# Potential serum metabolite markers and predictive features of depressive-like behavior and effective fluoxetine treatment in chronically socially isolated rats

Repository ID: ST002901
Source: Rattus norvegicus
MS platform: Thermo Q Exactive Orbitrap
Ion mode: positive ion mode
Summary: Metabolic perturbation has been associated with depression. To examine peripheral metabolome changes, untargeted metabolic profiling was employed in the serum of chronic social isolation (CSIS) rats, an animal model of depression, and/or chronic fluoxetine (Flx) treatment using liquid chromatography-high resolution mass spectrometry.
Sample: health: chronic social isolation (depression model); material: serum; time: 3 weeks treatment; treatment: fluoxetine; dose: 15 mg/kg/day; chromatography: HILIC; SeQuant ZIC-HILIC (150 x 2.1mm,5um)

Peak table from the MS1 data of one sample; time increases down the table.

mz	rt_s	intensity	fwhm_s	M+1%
83.0399	282	4.8e4	59	-
230.2110	282	4.3e4	33	-
83.0736	282	3.5e4	56	-
149.0707	282	2.4e4	30	-
200.1276	282	2.4e4	53	-
317.1848	282	2.0e4	20	-
134.0543	285	1.9e5	26	-
182.1535	285	1.9e5	20	11
154.0495	285	1.9e5	23	-
139.0435	285	9.2e4	13	-
131.0449	285	8.8e4	13	-
83.0525	285	8.4e4	37	-
330.1649	285	6.2e4	20	-
251.0320	285	6.0e4	20	-
215.9954	285	5.3e4	20	-
147.9834	285	3.8e4	96	-
121.0394	288	1.0e6	13	-
306.2628	288	2.0e5	16	22
297.1006	288	2.0e5	30	-
184.0965	288	2.0e5	20	-
234.0060	288	1.2e5	23	-
369.0851	288	9.9e4	13	-
93.0445	288	3.9e4	40	-
159.1237	288	3.4e4	30	-
156.0415	288	3.3e4	37	-
122.0841	288	3.2e4	99	-
79.9897	288	1.8e4	40	-
262.2368	291	9.5e5	16	17
209.0722	291	6.7e5	16	11
98.0599	291	3.4e5	89	-
191.0810	291	2.4e5	17	-
137.0455	291	2.2e5	13	-
140.0471	291	1.6e5	13	-
139.0445	291	1.2e5	16	-
191.0618	291	9.5e4	16	-
176.1642	291	9.4e4	17	-
374.0404	291	9.4e4	17	-
199.1438	291	7.6e4	17	-
125.1070	291	5.3e4	33	-
233.0585	291	3.1e4	17	-
134.0711	291	3.1e4	30	-
586.3563	291	2.6e4	16	-
96.0572	291	2.5e4	73	-
280.0838	291	2.4e4	13	-
318.1287	291	2.3e4	13	-
111.0915	291	2.2e4	26	-
68.0495	291	2.0e4	30	-
144.0652	295	3.4e5	76	-
220.0811	295	6.0e4	20	-
122.0598	295	5.3e4	50	-
308.1162	295	3.8e4	20	-
71.0603	295	3.1e4	129	-
143.0069	295	3.0e4	13	-
196.0963	295	2.9e4	26	-
172.1328	295	2.4e4	13	-
219.1738	298	7.4e5	16	15
225.1227	298	4.2e5	20	15
243.1331	298	1.7e5	17	-
199.0209	298	1.2e5	23	-
301.1382	298	1.1e5	20	20
585.2693	298	9.9e4	16	37
137.0586	298	8.1e4	13	-
180.1015	298	7.3e4	40	-
288.2523	298	5.1e4	16	-
279.0968	298	4.1e4	23	-
274.0221	298	3.9e4	23	-
421.0566	298	3.7e4	13	-
67.0291	298	3.0e4	106	-
423.2743	298	2.8e4	33	-
129.1383	298	2.1e4	53	-
97.0394	298	2.1e4	23	-
177.0390	301	7.9e5	23	8
194.0656	301	6.8e5	23	7
325.0843	301	3.3e5	26	17
291.0483	301	1.9e5	23	-
129.0180	301	1.4e5	23	-
265.1099	301	8.6e4	23	-
250.0375	301	8.4e4	23	-
564.0631	301	8.0e4	16	-
340.2504	301	7.8e4	16	-
347.0661	301	6.6e4	26	-
141.0180	301	6.3e4	26	-
95.0126	301	5.7e4	23	-
572.3411	301	3.8e4	26	-
111.0074	301	3.5e4	16	-
134.0962	305	9.9e5	17	-
173.0958	305	3.3e5	16	-
156.1380	305	1.4e5	16	-
620.2021	305	1.4e5	13	-
569.1399	305	1.2e5	13	-
180.1379	305	7.6e4	56	-
145.1009	305	7.1e4	13	-
574.0943	305	5.5e4	13	-
327.1476	305	3.8e4	26	-
113.0231	305	3.8e4	20	-
326.3770	305	2.1e4	56	-
484.2042	308	7.4e5	13	28
542.2460	308	3.1e5	13	27
240.1951	308	3.1e4	17	-
156.1016	308	2.3e4	76	-
